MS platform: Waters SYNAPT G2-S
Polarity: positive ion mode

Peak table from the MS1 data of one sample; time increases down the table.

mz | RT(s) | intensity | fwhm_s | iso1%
259.167 | 475 | 1.6e3 | 16 | -
112.967 | 475 | 4.5e2 | 84 | -
329.209 | 479 | 9.3e2 | 24 | -
187.146 | 479 | 2.8e2 | 31 | -
333.202 | 479 | 2.5e2 | 52 | -
110.072 | 479 | 1.6e2 | 40 | -
285.204 | 484 | 9.5e2 | 20 | -
345.202 | 484 | 5.2e2 | 53 | -
280.098 | 484 | 5.1e2 | 56 | -
317.118 | 484 | 5.1e2 | 28 | -
301.138 | 484 | 2.8e2 | 31 | -
235.131 | 484 | 2.3e2 | 41 | -
337.235 | 487 | 1.8e3 | 20 | -
307.188 | 487 | 1.3e3 | 16 | -
158.965 | 487 | 7.4e2 | 28 | -
235.205 | 487 | 4.7e2 | 48 | -
116.973 | 487 | 4.3e2 | 51 | -
185.114 | 487 | 4.1e2 | 64 | -
245.878 | 487 | 3.4e2 | 59 | -
100.510 | 491 | 1.1e3 | 76 | -
143.982 | 491 | 6.4e2 | 117 | -
116.963 | 491 | 2.7e2 | 56 | -
125.972 | 491 | 2.7e2 | 48 | -
141.070 | 491 | 2.6e2 | 31 | -
385.178 | 495 | 1.2e3 | 35 | 21
375.214 | 495 | 1.2e3 | 24 | -
401.151 | 495 | 3.7e2 | 40 | -
245.151 | 495 | 2.3e2 | 24 | -
249.182 | 499 | 5.5e2 | 44 | -
201.074 | 499 | 4.7e2 | 44 | -
436.344 | 503 | 6.7e2 | 28 | -
143.959 | 503 | 6.1e2 | 197 | -
243.884 | 503 | 5.6e2 | 149 | -
138.056 | 503 | 2.6e2 | 36 | -
118.963 | 503 | 2.3e2 | 20 | -
114.981 | 503 | 2.0e2 | 24 | -
286.310 | 507 | 6.7e2 | 24 | -
140.994 | 507 | 6.5e2 | 101 | -
125.071 | 507 | 3.5e2 | 28 | -
148.113 | 507 | 2.5e2 | 64 | -
109.077 | 507 | 1.8e2 | 48 | -
124.965 | 512 | 2.2e3 | 104 | -
235.170 | 512 | 1.4e3 | 28 | -
117.960 | 512 | 1.2e3 | 108 | -
233.079 | 512 | 3.1e2 | 56 | -
263.199 | 515 | 1.2e3 | 20 | -
102.955 | 515 | 6.8e2 | 112 | -
181.072 | 515 | 6.2e2 | 132 | -
138.972 | 515 | 3.1e2 | 35 | -
441.296 | 515 | 2.5e2 | 40 | -
101.965 | 518 | 4.1e2 | 104 | -
138.981 | 518 | 2.7e2 | 68 | -
125.091 | 518 | 2.0e2 | 25 | -
104.954 | 518 | 1.6e2 | 20 | -
269.208 | 523 | 1.9e3 | 16 | -
335.219 | 523 | 1.1e3 | 20 | -
105.071 | 523 | 7.3e2 | 36 | -
383.309 | 527 | 4.6e2 | 36 | -
133.064 | 531 | 1.5e3 | 136 | -
126.960 | 531 | 9.6e2 | 96 | -
213.110 | 531 | 5.9e2 | 41 | -
174.090 | 531 | 5.2e2 | 101 | -
277.214 | 535 | 1.2e3 | 17 | -
623.380 | 535 | 9.2e2 | 17 | -
537.306 | 540 | 2.2e3 | 33 | -
165.991 | 543 | 7.1e2 | 104 | -
167.987 | 543 | 3.4e2 | 84 | -
678.477 | 547 | 2.0e3 | 12 | -
291.229 | 547 | 1.1e3 | 25 | -
134.069 | 547 | 5.1e2 | 76 | -
239.089 | 547 | 4.7e2 | 93 | -
331.224 | 551 | 2.2e3 | 13 | -
419.276 | 551 | 2.2e3 | 20 | -
363.251 | 551 | 2.2e3 | 17 | -
619.435 | 551 | 2.1e3 | 13 | -
321.240 | 551 | 1.4e3 | 28 | -
663.463 | 551 | 7.9e2 | 25 | -
399.212 | 555 | 7.2e2 | 12 | -
313.214 | 560 | 1.8e3 | 28 | -
305.246 | 560 | 1.3e3 | 20 | -
156.042 | 560 | 7.2e2 | 96 | -
187.144 | 560 | 3.1e2 | 25 | -
385.292 | 563 | 2.2e3 | 24 | -
445.294 | 563 | 1.6e3 | 17 | -
535.324 | 563 | 1.4e3 | 12 | -
487.360 | 563 | 1.3e3 | 25 | -
359.105 | 563 | 1.3e3 | 28 | -
579.353 | 563 | 1.2e3 | 25 | -
327.101 | 563 | 8.3e2 | 20 | -
236.167 | 563 | 8.3e2 | 88 | -
401.140 | 563 | 3.8e2 | 89 | -
242.848 | 563 | 3.8e2 | 61 | -
151.125 | 563 | 3.4e2 | 20 | -
441.294 | 563 | 3.4e2 | 28 | -
375.079 | 563 | 3.2e2 | 57 | -
665.295 | 563 | 2.7e2 | 40 | -
343.131 | 568 | 2.2e3 | 33 | -
138.055 | 568 | 8.6e2 | 45 | -
333.152 | 568 | 7.2e2 | 89 | -
220.112 | 568 | 6.8e2 | 109 | -
